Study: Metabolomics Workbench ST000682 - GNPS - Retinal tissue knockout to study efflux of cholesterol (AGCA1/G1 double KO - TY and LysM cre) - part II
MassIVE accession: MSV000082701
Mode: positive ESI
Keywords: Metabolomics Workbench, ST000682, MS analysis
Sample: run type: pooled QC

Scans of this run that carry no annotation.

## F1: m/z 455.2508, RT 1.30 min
#1 59.062 = 20
#2 223.049 = 10
#3 319.049 = 6
#4 332.331 = 17
#5 335.170 = 6
#6 375.111 = 17
#7 384.341 = 7
#8 424.345 = 12
#9 431.174 = 100
#10 455.257 = 11

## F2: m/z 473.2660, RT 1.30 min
#1 59.062 = 64
#2 119.084 = 5
#3 332.335 = 7
#4 375.113 = 6
#5 424.342 = 7
#6 431.176 = 41
#7 455.165 = 7
#8 455.252 = 11
#9 456.247 = 7
#10 473.265 = 100

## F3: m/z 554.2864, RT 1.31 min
#1 184.073 = 42
#2 371.228 = 31
#3 385.272 = 100
#4 413.267 = 64
#5 473.264 = 63
#6 526.294 = 90
#7 542.430 = 83
#8 544.340 = 77
#9 544.418 = 14
#10 554.287 = 39

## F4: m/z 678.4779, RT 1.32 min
#1 184.071 = 52
#2 385.274 = 12
#3 413.272 = 14
#4 415.250 = 10
#5 526.295 = 19
#6 542.428 = 17
#7 544.344 = 13
#8 586.457 = 48
#9 610.348 = 69
#10 678.481 = 100

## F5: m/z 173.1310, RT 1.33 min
#1 113.952 = 24
#2 119.083 = 34
#3 128.062 = 85
#4 129.068 = 55
#5 130.077 = 19
#6 131.084 = 42
#7 143.083 = 100
#8 145.104 = 41
#9 158.104 = 29
#10 158.129 = 29

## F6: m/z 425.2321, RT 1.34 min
#1 133.065 = 7
#2 147.081 = 1
#3 147.118 = 2
#4 159.019 = 23
#5 215.083 = 11
#6 230.246 = 1
#7 258.242 = 2
#8 291.161 = 2
#9 371.197 = 100
#10 425.226 = 3

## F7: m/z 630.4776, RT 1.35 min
#1 249.114 = 45
#2 371.201 = 99
#3 405.169 = 37
#4 416.221 = 21
#5 425.231 = 19
#6 465.224 = 100
#7 472.282 = 16
#8 489.227 = 82
#9 489.309 = 18
#10 630.478 = 61

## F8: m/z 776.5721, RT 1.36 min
#1 133.085 = 6
#2 177.112 = 4
#3 547.331 = 17
#4 591.357 = 11
#5 617.433 = 2
#6 634.451 = 11
#7 705.478 = 2
#8 722.502 = 16
#9 732.548 = 100
#10 776.575 = 90

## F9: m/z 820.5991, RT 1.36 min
#1 133.085 = 5
#2 177.112 = 4
#3 547.331 = 8
#4 591.357 = 13
#5 634.457 = 5
#6 635.387 = 7
#7 722.503 = 8
#8 732.548 = 66
#9 776.576 = 100
#10 820.599 = 87

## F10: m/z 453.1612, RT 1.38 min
#1 281.214 = 4
#2 309.208 = 11
#3 313.147 = 3
#4 341.096 = 5
#5 341.265 = 4
#6 341.282 = 3
#7 358.262 = 3
#8 358.367 = 76
#9 400.342 = 100
#10 453.163 = 67

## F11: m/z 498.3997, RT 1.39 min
#1 133.087 = 17
#2 327.201 = 24
#3 358.369 = 51
#4 400.345 = 99
#5 453.162 = 100
#6 471.162 = 14
#7 471.268 = 8
#8 471.342 = 7
#9 481.375 = 17
#10 498.406 = 66

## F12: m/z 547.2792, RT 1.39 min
#1 59.062 = 43
#2 184.074 = 35
#3 358.371 = 32
#4 400.346 = 74
#5 403.241 = 29
#6 453.166 = 65
#7 498.402 = 81
#8 529.371 = 97
#9 530.378 = 27
#10 547.279 = 100

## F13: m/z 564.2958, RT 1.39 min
#1 119.085 = 47
#2 133.064 = 17
#3 413.196 = 16
#4 453.169 = 19
#5 498.400 = 19
#6 529.373 = 18
#7 546.402 = 64
#8 547.271 = 100
#9 547.401 = 36
#10 564.293 = 24

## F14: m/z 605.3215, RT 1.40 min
#1 59.062 = 10
#2 291.232 = 7
#3 413.195 = 8
#4 529.367 = 9
#5 546.401 = 18
#6 547.275 = 38
#7 547.407 = 11
#8 573.397 = 23
#9 590.428 = 100
#10 605.321 = 57

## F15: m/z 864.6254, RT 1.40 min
#1 133.086 = 4
#2 177.112 = 4
#3 503.308 = 22
#4 547.274 = 2
#5 590.431 = 5
#6 605.324 = 5
#7 605.430 = 3
#8 679.409 = 2
#9 688.524 = 100
#10 864.629 = 40

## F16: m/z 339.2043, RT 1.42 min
#1 59.064 = 3
#2 133.064 = 25
#3 149.022 = 100
#4 150.027 = 15
#5 189.127 = 24
#6 205.092 = 5
#7 279.092 = 4
#8 279.159 = 6
#9 280.174 = 4
#10 321.285 = 4

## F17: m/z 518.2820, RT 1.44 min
#1 159.065 = 28
#2 249.113 = 21
#3 381.301 = 26
#4 459.247 = 17
#5 485.342 = 39
#6 489.230 = 100
#7 496.343 = 70
#8 502.256 = 21
#9 502.371 = 59
#10 506.247 = 21

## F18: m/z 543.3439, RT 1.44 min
#1 159.065 = 26
#2 313.275 = 19
#3 381.299 = 39
#4 459.249 = 32
#5 485.348 = 36
#6 489.227 = 100
#7 496.335 = 40
#8 502.369 = 44
#9 518.322 = 83
#10 518.366 = 25

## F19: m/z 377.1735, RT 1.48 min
#1 159.117 = 19
#2 240.269 = 10
#3 273.181 = 9
#4 292.993 = 4
#5 301.143 = 56
#6 317.117 = 4
#7 332.331 = 100
#8 355.183 = 10
#9 355.217 = 5
#10 377.173 = 65

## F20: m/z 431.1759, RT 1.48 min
#1 239.150 = 22
#2 273.179 = 12
#3 301.141 = 37
#4 332.332 = 70
#5 375.108 = 13
#6 377.175 = 69
#7 393.324 = 42
#8 410.277 = 19
#9 410.344 = 26
#10 431.173 = 100

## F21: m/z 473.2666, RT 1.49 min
#1 59.063 = 67
#2 301.138 = 7
#3 315.182 = 17
#4 332.330 = 12
#5 377.169 = 8
#6 377.185 = 4
#7 431.177 = 30
#8 441.327 = 25
#9 458.348 = 29
#10 473.266 = 100

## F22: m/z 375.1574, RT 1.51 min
#1 142.076 = 8
#2 157.099 = 13
#3 173.056 = 13
#4 189.126 = 4
#5 225.087 = 7
#6 297.245 = 6
#7 314.272 = 6
#8 314.340 = 100
#9 361.178 = 36
#10 375.157 = 16

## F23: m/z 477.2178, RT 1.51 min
#1 165.030 = 27
#2 183.041 = 42
#3 229.002 = 75
#4 271.154 = 18
#5 314.340 = 69
#6 361.176 = 23
#7 379.106 = 19
#8 425.219 = 48
#9 435.169 = 100
#10 477.217 = 57

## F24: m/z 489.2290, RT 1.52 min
#1 165.032 = 19
#2 183.042 = 36
#3 229.001 = 73
#4 314.338 = 38
#5 361.174 = 17
#6 379.106 = 16
#7 397.303 = 15
#8 425.219 = 35
#9 435.170 = 100
#10 477.214 = 40

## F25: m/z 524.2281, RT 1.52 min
#1 183.040 = 32
#2 184.072 = 16
#3 229.001 = 68
#4 314.341 = 34
#5 361.173 = 18
#6 416.218 = 16
#7 425.215 = 31
#8 435.171 = 100
#9 477.220 = 58
#10 489.227 = 44

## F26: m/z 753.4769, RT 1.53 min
#1 371.236 = 1
#2 503.320 = 1
#3 547.335 = 15
#4 556.440 = 13
#5 561.400 = 10
#6 715.519 = 2
#7 732.549 = 100
#8 737.499 = 24
#9 753.479 = 10

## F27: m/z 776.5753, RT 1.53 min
#1 133.085 = 4
#2 547.336 = 12
#3 556.437 = 10
#4 561.400 = 11
#5 591.361 = 6
#6 715.515 = 3
#7 732.545 = 100
#8 737.504 = 21
#9 753.477 = 16
#10 776.577 = 66

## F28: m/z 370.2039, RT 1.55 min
#1 142.077 = 14
#2 157.102 = 41
#3 203.108 = 3
#4 203.144 = 4
#5 227.129 = 5
#6 270.311 = 2
#7 291.230 = 3
#8 341.091 = 4
#9 341.269 = 2
#10 358.369 = 100

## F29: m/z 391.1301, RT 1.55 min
#1 142.077 = 14
#2 149.023 = 29
#3 157.100 = 44
#4 167.035 = 4
#5 203.147 = 6
#6 227.126 = 4
#7 291.231 = 4
#8 341.095 = 4
#9 358.369 = 100
#10 370.296 = 4

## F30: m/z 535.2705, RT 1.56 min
#1 59.063 = 14
#2 177.113 = 2
#3 184.074 = 60
#4 327.204 = 36
#5 426.357 = 3
#6 495.388 = 10
#7 510.777 = 3
#8 512.417 = 100
#9 522.357 = 69
#10 535.274 = 34

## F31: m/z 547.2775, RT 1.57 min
#1 119.087 = 5
#2 184.073 = 29
#3 327.204 = 31
#4 426.354 = 5
#5 495.394 = 11
#6 512.418 = 100
#7 522.352 = 67
#8 535.269 = 45
#9 535.343 = 13
#10 535.409 = 7

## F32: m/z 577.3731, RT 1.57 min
#1 184.072 = 22
#2 327.203 = 29
#3 495.389 = 11
#4 512.414 = 100
#5 522.358 = 66
#6 535.272 = 55
#7 535.348 = 12
#8 547.286 = 18
#9 547.341 = 10
#10 547.403 = 15

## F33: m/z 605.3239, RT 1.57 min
#1 59.063 = 7
#2 184.073 = 5
#3 327.197 = 10
#4 512.416 = 44
#5 522.357 = 28
#6 535.274 = 18
#7 535.351 = 4
#8 547.276 = 8
#9 577.373 = 100
#10 605.323 = 34

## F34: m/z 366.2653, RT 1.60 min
#1 88.113 = 100
#2 133.064 = 4
#3 189.127 = 28
#4 199.169 = 4
#5 287.228 = 3
#6 304.254 = 2
#7 339.245 = 3
#8 346.274 = 34
#9 346.325 = 3
#10 366.267 = 6

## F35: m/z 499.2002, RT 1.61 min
#1 125.000 = 1
#2 184.073 = 28
#3 250.983 = 2
#4 283.176 = 1
#5 313.274 = 2
#6 457.151 = 11
#7 468.389 = 5
#8 478.330 = 10
#9 496.339 = 100
#10 499.196 = 41

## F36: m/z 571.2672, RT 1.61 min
#1 184.072 = 5
#2 250.983 = 4
#3 457.150 = 21
#4 468.394 = 2
#5 478.324 = 6
#6 496.337 = 100
#7 499.197 = 66
#8 499.352 = 5
#9 533.347 = 56
#10 571.266 = 31

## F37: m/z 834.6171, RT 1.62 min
#1 133.086 = 4
#2 177.111 = 4
#3 459.278 = 6
#4 496.343 = 3
#5 571.269 = 3
#6 591.353 = 16
#7 635.384 = 8
#8 644.495 = 40
#9 790.588 = 100
#10 834.614 = 79

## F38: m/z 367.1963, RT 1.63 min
#1 56.965 = 2
#2 59.062 = 2
#3 88.112 = 32
#4 89.117 = 14
#5 137.035 = 3
#6 149.022 = 2
#7 188.032 = 2
#8 261.215 = 2
#9 322.323 = 1
#10 367.195 = 100

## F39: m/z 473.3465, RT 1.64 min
#1 59.063 = 22
#2 313.272 = 8
#3 333.064 = 3
#4 367.196 = 18
#5 389.130 = 3
#6 445.190 = 14
#7 445.292 = 7
#8 454.181 = 4
#9 454.296 = 14
#10 473.344 = 100

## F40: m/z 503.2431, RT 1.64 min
#1 59.062 = 6
#2 119.086 = 4
#3 313.275 = 4
#4 367.196 = 9
#5 445.191 = 9
#6 445.291 = 4
#7 454.295 = 6
#8 473.265 = 33
#9 473.345 = 100
#10 503.243 = 11

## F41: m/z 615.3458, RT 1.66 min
#1 59.063 = 3
#2 133.086 = 3
#3 415.250 = 27
#4 517.376 = 5
#5 557.292 = 6
#6 564.323 = 4
#7 574.327 = 3
#8 583.443 = 8
#9 600.468 = 100
#10 615.346 = 20

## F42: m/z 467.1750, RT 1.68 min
#1 239.149 = 18
#2 314.343 = 6
#3 407.263 = 1
#4 407.339 = 13
#5 424.363 = 23
#6 427.941 = 1
#7 429.226 = 1
#8 429.318 = 100

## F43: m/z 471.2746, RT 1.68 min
#1 119.086 = 21
#2 239.149 = 11
#3 314.344 = 4
#4 407.337 = 12
#5 415.223 = 3
#6 424.363 = 23
#7 429.320 = 100
#8 467.148 = 3
#9 467.181 = 6
#10 471.278 = 5

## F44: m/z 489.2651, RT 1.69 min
#1 147.021 = 5
#2 165.032 = 25
#3 183.042 = 28
#4 229.002 = 71
#5 379.105 = 15
#6 416.216 = 5
#7 417.158 = 4
#8 429.318 = 17
#9 435.170 = 100
#10 477.215 = 62

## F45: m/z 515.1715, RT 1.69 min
#1 125.000 = 2
#2 184.073 = 84
#3 327.291 = 2
#4 435.170 = 6
#5 459.159 = 1
#6 477.218 = 4
#7 489.319 = 6
#8 492.345 = 6
#9 510.356 = 100
#10 515.174 = 12

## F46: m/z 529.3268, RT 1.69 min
#1 59.062 = 14
#2 184.073 = 45
#3 435.172 = 7
#4 473.139 = 3
#5 489.312 = 6
#6 492.350 = 3
#7 510.355 = 100
#8 515.173 = 23
#9 515.372 = 2
#10 529.324 = 15

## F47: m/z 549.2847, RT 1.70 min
#1 59.063 = 26
#2 184.074 = 16
#3 435.165 = 7
#4 492.350 = 5
#5 510.355 = 100
#6 515.174 = 22
#7 515.423 = 7
#8 529.195 = 7
#9 529.327 = 22
#10 549.285 = 71

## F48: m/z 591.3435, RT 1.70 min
#1 59.063 = 5
#2 133.087 = 5
#3 177.112 = 6
#4 371.228 = 27
#5 510.357 = 17
#6 539.419 = 12
#7 549.287 = 19
#8 556.285 = 4
#9 556.441 = 100
#10 591.339 = 32

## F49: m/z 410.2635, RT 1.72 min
#1 133.087 = 7
#2 135.011 = 3
#3 149.024 = 3
#4 151.097 = 3
#5 177.112 = 4
#6 195.123 = 100
#7 338.223 = 2
#8 363.311 = 50
#9 380.338 = 31
#10 410.259 = 2

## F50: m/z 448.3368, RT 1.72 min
#1 133.086 = 8
#2 149.026 = 3
#3 177.114 = 8
#4 195.122 = 100
#5 205.087 = 3
#6 363.313 = 75
#7 380.245 = 3
#8 380.339 = 46
#9 410.275 = 9
#10 410.305 = 4

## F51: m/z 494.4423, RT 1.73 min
#1 88.114 = 21
#2 195.124 = 95
#3 363.311 = 100
#4 380.339 = 46
#5 393.233 = 11
#6 435.172 = 24
#7 448.361 = 11
#8 477.212 = 12
#9 477.230 = 17
#10 494.439 = 17

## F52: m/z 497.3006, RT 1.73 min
#1 59.064 = 19
#2 195.123 = 55
#3 363.311 = 100
#4 380.335 = 47
#5 435.168 = 34
#6 477.221 = 25
#7 494.264 = 40
#8 494.345 = 34
#9 494.455 = 23
#10 497.303 = 17

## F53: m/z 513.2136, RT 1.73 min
#1 133.085 = 19
#2 327.204 = 26
#3 328.205 = 28
#4 363.309 = 26
#5 380.337 = 16
#6 457.153 = 100
#7 494.349 = 20
#8 496.393 = 17
#9 497.348 = 15
#10 513.212 = 53

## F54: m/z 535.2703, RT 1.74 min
#1 59.063 = 43
#2 184.074 = 21
#3 435.170 = 4
#4 457.152 = 16
#5 477.217 = 4
#6 504.343 = 5
#7 513.213 = 8
#8 513.422 = 16
#9 522.355 = 85
#10 535.270 = 100

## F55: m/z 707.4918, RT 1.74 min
#1 133.085 = 3
#2 177.112 = 3
#3 221.141 = 1
#4 415.257 = 1
#5 459.282 = 25
#6 522.346 = 1
#7 535.268 = 4
#8 641.486 = 2
#9 658.511 = 100
#10 707.490 = 21

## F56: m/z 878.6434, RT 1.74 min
#1 133.086 = 3
#2 177.113 = 2
#3 459.283 = 20
#4 522.359 = 3
#5 535.266 = 3
#6 641.496 = 2
#7 658.511 = 100
#8 679.415 = 5
#9 707.489 = 54
#10 878.643 = 74

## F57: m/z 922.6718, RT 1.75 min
#1 133.085 = 2
#2 177.112 = 3
#3 459.282 = 10
#4 641.477 = 1
#5 658.507 = 68
#6 679.409 = 8
#7 707.491 = 30
#8 861.631 = 2
#9 878.639 = 100
#10 922.670 = 18

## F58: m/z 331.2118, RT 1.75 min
#1 91.056 = 12
#2 119.092 = 12
#3 149.023 = 27
#4 150.024 = 15
#5 205.086 = 17
#6 220.125 = 43
#7 223.152 = 15
#8 235.148 = 100
#9 247.010 = 12
#10 314.147 = 27

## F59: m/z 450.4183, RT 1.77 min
#1 88.111 = 19
#2 239.149 = 9
#3 240.152 = 22
#4 241.154 = 17
#5 385.292 = 100
#6 409.349 = 12
#7 426.214 = 10
#8 426.301 = 9
#9 426.363 = 71
#10 433.168 = 9

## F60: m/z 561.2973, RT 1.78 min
#1 146.981 = 9
#2 327.292 = 10
#3 385.297 = 2
#4 426.370 = 2
#5 457.153 = 18
#6 473.263 = 32
#7 499.198 = 43
#8 503.245 = 2
#9 532.338 = 100
#10 561.297 = 5

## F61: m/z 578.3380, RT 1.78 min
#1 88.112 = 19
#2 327.287 = 14
#3 457.152 = 21
#4 473.265 = 31
#5 499.202 = 38
#6 519.189 = 4
#7 532.336 = 100
#8 561.299 = 7
#9 561.406 = 8
#10 578.340 = 38

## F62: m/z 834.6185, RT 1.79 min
#1 133.086 = 3
#2 177.112 = 3
#3 415.255 = 4
#4 591.356 = 15
#5 614.485 = 21
#6 635.385 = 4
#7 790.589 = 100
#8 834.613 = 47

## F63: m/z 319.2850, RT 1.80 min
#1 59.063 = 13
#2 133.063 = 7
#3 151.095 = 19
#4 179.112 = 10
#5 189.073 = 11
#6 203.089 = 14
#7 205.103 = 35
#8 220.123 = 100
#9 235.144 = 28
#10 235.168 = 97

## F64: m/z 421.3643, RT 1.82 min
#1 59.062 = 13
#2 205.121 = 11
#3 283.264 = 100
#4 319.288 = 12
#5 336.314 = 11
#6 341.265 = 50
#7 343.193 = 10
#8 372.350 = 44
#9 402.243 = 6
#10 402.355 = 39

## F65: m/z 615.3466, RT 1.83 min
#1 133.086 = 15
#2 177.111 = 9
#3 371.227 = 37
#4 415.254 = 19
#5 416.256 = 26
#6 492.345 = 8
#7 553.434 = 5
#8 570.456 = 100
#9 598.460 = 5
#10 615.342 = 6

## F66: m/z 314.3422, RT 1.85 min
#1 90.093 = 1
#2 149.024 = 3
#3 150.029 = 3
#4 236.150 = 2
#5 254.250 = 29
#6 255.236 = 3
#7 272.207 = 2
#8 272.259 = 23
#9 297.280 = 4
#10 314.342 = 100

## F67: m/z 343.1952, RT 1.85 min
#1 149.022 = 3
#2 163.075 = 2
#3 254.249 = 17
#4 272.153 = 2
#5 272.259 = 10
#6 297.277 = 2
#7 302.139 = 2
#8 302.150 = 2
#9 314.342 = 100
#10 343.195 = 17

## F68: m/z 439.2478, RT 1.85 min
#1 135.081 = 9
#2 165.031 = 24
#3 183.042 = 28
#4 207.102 = 5
#5 229.002 = 66
#6 314.343 = 42
#7 343.195 = 16
#8 379.110 = 10
#9 435.165 = 100
#10 439.249 = 38

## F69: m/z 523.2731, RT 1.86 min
#1 59.062 = 8
#2 125.000 = 8
#3 184.073 = 100
#4 258.109 = 2
#5 327.289 = 9
#6 433.272 = 3
#7 492.343 = 25
#8 510.356 = 69
#9 523.267 = 14

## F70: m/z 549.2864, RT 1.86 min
#1 59.063 = 27
#2 119.086 = 2
#3 184.072 = 21
#4 327.288 = 4
#5 492.344 = 11
#6 510.354 = 41
#7 523.272 = 16
#8 523.344 = 3
#9 532.278 = 5
#10 549.289 = 100

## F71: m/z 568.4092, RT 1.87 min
#1 104.108 = 2
#2 184.073 = 13
#3 492.341 = 6
#4 510.355 = 100
#5 523.273 = 2
#6 532.276 = 1
#7 549.292 = 20
#8 568.408 = 12

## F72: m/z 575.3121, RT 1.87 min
#1 59.062 = 2
#2 184.073 = 16
#3 297.241 = 2
#4 327.295 = 1
#5 492.345 = 8
#6 510.356 = 100
#7 523.280 = 1
#8 549.286 = 9
#9 568.412 = 9
#10 575.309 = 9

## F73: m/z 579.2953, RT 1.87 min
#1 184.071 = 5
#2 297.241 = 5
#3 301.140 = 25
#4 492.345 = 8
#5 510.355 = 100
#6 549.285 = 11
#7 568.403 = 9
#8 575.313 = 16
#9 575.413 = 90
#10 579.292 = 29

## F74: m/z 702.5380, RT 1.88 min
#1 89.060 = 1
#2 133.085 = 5
#3 177.111 = 3
#4 503.305 = 17
#5 510.354 = 5
#6 575.413 = 5
#7 579.300 = 2
#8 619.438 = 18
#9 685.503 = 3
#10 702.535 = 100

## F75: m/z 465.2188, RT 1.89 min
#1 197.074 = 23
#2 213.055 = 19
#3 220.124 = 25
#4 223.151 = 16
#5 235.148 = 100
#6 237.164 = 35
#7 259.013 = 15
#8 309.280 = 57
#9 331.147 = 45
#10 398.365 = 85

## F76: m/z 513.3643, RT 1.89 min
#1 184.074 = 10
#2 185.076 = 6
#3 186.077 = 8
#4 235.147 = 13
#5 331.149 = 8
#6 339.287 = 6
#7 398.363 = 8
#8 457.154 = 100
#9 480.341 = 25
#10 513.365 = 87

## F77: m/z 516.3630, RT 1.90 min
#1 184.072 = 8
#2 185.076 = 6
#3 186.078 = 6
#4 457.151 = 100
#5 457.294 = 11
#6 480.340 = 15
#7 495.353 = 6
#8 513.217 = 28
#9 513.364 = 71
#10 516.362 = 38

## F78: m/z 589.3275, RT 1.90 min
#1 59.063 = 6
#2 283.175 = 1
#3 327.201 = 24
#4 509.407 = 5
#5 526.432 = 63
#6 529.718 = 1
#7 531.282 = 4
#8 531.388 = 100
#9 532.338 = 1
#10 589.326 = 33

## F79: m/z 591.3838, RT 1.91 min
#1 59.062 = 2
#2 327.203 = 17
#3 509.407 = 5
#4 526.433 = 61
#5 531.277 = 3
#6 531.385 = 100
#7 533.361 = 2
#8 589.274 = 2
#9 589.330 = 46
#10 591.386 = 74

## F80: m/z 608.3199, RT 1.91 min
#1 104.107 = 4
#2 327.204 = 9
#3 463.211 = 3
#4 492.276 = 6
#5 526.431 = 33
#6 531.386 = 56
#7 548.299 = 8
#8 589.329 = 29
#9 591.385 = 80
#10 608.326 = 100

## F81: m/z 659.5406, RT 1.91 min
#1 89.060 = 5
#2 133.086 = 28
#3 177.112 = 20
#4 221.139 = 6
#5 415.254 = 5
#6 459.281 = 100
#7 460.285 = 49
#8 608.329 = 9
#9 641.481 = 9
#10 642.495 = 11

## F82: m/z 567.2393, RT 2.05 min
#1 59.063 = 7
#2 125.000 = 2
#3 184.073 = 36
#4 327.290 = 3
#5 492.344 = 15
#6 508.746 = 1
#7 510.356 = 100
#8 526.244 = 1
#9 567.238 = 22

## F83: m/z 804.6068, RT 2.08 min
#1 133.086 = 3
#2 177.112 = 3
#3 509.184 = 1
#4 531.274 = 3
#5 591.359 = 12
#6 618.379 = 75
#7 787.579 = 1
#8 804.605 = 100

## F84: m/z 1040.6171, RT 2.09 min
#1 177.112 = 1
#2 510.354 = 47
#3 553.264 = 2
#4 591.359 = 12
#5 618.377 = 20
#6 787.570 = 2
#7 804.605 = 100
#8 1040.622 = 9

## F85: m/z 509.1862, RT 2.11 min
#1 147.019 = 11
#2 165.031 = 8
#3 223.052 = 7
#4 321.029 = 48
#5 377.091 = 100
#6 425.267 = 29
#7 433.155 = 92
#8 453.122 = 13
#9 489.217 = 50
#10 509.185 = 61

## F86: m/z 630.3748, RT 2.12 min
#1 119.086 = 2
#2 397.206 = 1
#3 531.274 = 6
#4 553.262 = 1
#5 589.328 = 100
#6 604.359 = 36
#7 630.376 = 16

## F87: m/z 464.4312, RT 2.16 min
#1 88.114 = 6
#2 171.137 = 9
#3 239.152 = 4
#4 421.356 = 6
#5 438.380 = 13
#6 443.239 = 1
#7 443.334 = 100
#8 459.214 = 2
#9 459.312 = 11
#10 464.431 = 4

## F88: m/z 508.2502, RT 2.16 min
#1 171.137 = 11
#2 378.088 = 9
#3 379.097 = 20
#4 435.159 = 23
#5 438.382 = 13
#6 443.334 = 100
#7 459.310 = 14
#8 479.401 = 15
#9 491.220 = 38
#10 508.248 = 9

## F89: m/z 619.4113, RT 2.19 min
#1 88.113 = 28
#2 89.117 = 4
#3 119.086 = 4
#4 263.129 = 1
#5 369.301 = 4
#6 386.397 = 41
#7 411.177 = 1
#8 428.373 = 100
#9 531.272 = 10
#10 577.454 = 1

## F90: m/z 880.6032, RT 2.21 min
#1 133.085 = 1
#2 177.112 = 2
#3 350.327 = 1
#4 503.303 = 19
#5 531.272 = 12
#6 548.301 = 5
#7 672.524 = 4
#8 699.524 = 2
#9 716.553 = 100
#10 880.601 = 2

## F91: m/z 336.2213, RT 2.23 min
#1 151.098 = 3
#2 274.279 = 5
#3 295.194 = 9
#4 301.141 = 100
#5 301.211 = 71
#6 313.204 = 34
#7 331.217 = 19
#8 333.226 = 4
#9 333.290 = 2
#10 336.219 = 3

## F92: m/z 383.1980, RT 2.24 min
#1 83.050 = 3
#2 119.086 = 5
#3 147.115 = 4
#4 211.052 = 3
#5 301.140 = 2
#6 301.212 = 7
#7 313.206 = 19
#8 331.217 = 10
#9 355.283 = 98
#10 383.200 = 100

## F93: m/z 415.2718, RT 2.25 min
#1 119.086 = 7
#2 295.196 = 10
#3 313.206 = 59
#4 331.216 = 30
#5 355.220 = 12
#6 355.273 = 3
#7 373.231 = 9
#8 383.203 = 8
#9 399.249 = 2
#10 399.310 = 100

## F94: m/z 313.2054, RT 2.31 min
#1 59.064 = 5
#2 62.985 = 2
#3 65.040 = 4
#4 81.078 = 2
#5 91.056 = 50
#6 121.033 = 3
#7 135.115 = 3
#8 149.023 = 100
#9 205.088 = 17
#10 295.185 = 3

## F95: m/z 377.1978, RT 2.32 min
#1 149.024 = 21
#2 295.196 = 11
#3 313.146 = 9
#4 313.207 = 83
#5 331.215 = 49
#6 335.127 = 100
#7 335.205 = 16
#8 335.254 = 25
#9 336.225 = 9
#10 377.199 = 48

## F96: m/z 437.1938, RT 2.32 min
#1 313.205 = 60
#2 331.216 = 34
#3 335.124 = 26
#4 335.256 = 7
#5 377.134 = 8
#6 377.198 = 54
#7 377.273 = 12
#8 377.305 = 18
#9 395.210 = 17
#10 437.190 = 100

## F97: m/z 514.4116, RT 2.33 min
#1 313.203 = 34
#2 331.216 = 23
#3 335.125 = 13
#4 377.198 = 37
#5 377.303 = 9
#6 395.213 = 13
#7 437.193 = 100
#8 437.318 = 8
#9 497.390 = 7
#10 514.417 = 13

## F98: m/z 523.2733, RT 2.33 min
#1 59.062 = 43
#2 313.202 = 31
#3 331.213 = 20
#4 377.201 = 39
#5 395.213 = 17
#6 437.193 = 100
#7 497.389 = 16
#8 514.302 = 25
#9 514.411 = 37
#10 523.271 = 93

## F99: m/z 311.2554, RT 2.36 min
#1 149.023 = 100
#2 189.121 = 5
#3 205.086 = 8
#4 279.162 = 10
#5 289.246 = 8
#6 289.274 = 31
#7 294.213 = 6
#8 306.226 = 5
#9 306.296 = 4
#10 311.258 = 59

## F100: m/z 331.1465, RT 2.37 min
#1 149.023 = 64
#2 150.029 = 16
#3 205.094 = 19
#4 220.125 = 95
#5 235.149 = 90
#6 289.263 = 53
#7 306.284 = 20
#8 311.257 = 100
#9 317.114 = 30
#10 317.192 = 22
